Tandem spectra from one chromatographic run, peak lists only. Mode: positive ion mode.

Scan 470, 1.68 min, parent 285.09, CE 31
153.03 100

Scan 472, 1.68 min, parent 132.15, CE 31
86.15 100

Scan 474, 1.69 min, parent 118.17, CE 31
72.12 100
100.12 6

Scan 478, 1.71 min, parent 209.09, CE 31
192.07 100

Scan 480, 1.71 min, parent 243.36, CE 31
123.16 5
173.26 9
193.27 100
215.27 15

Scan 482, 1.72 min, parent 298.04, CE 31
152.08 100

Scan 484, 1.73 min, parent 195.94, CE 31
70.17 13
89.15 50
107.17 6
133.04 51
138.21 11
151.03 19
152.11 5
163.91 100
177.08 33
178.05 21

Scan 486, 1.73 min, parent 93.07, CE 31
57.17 10
75.01 100

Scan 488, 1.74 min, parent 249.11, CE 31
120.04 21
144.14 30
160.93 24
203.02 11
207.09 26
231.00 100

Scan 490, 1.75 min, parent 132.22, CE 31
86.16 100

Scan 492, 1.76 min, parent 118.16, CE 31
72.11 100
100.06 4

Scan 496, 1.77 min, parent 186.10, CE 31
110.10 66
123.18 16
139.13 18
143.10 12
157.20 22
158.08 27
167.07 100
168.21 72
169.06 71
170.12 59

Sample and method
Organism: Rattus norvegicus
MS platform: Thermo Q Exactive Orbitrap
Method: positive mode, reversed phase C18-PFP
Material: brain tissue
Sample: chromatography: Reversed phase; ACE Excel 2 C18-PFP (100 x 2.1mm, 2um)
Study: Cocaine administration and withdrawal
Repository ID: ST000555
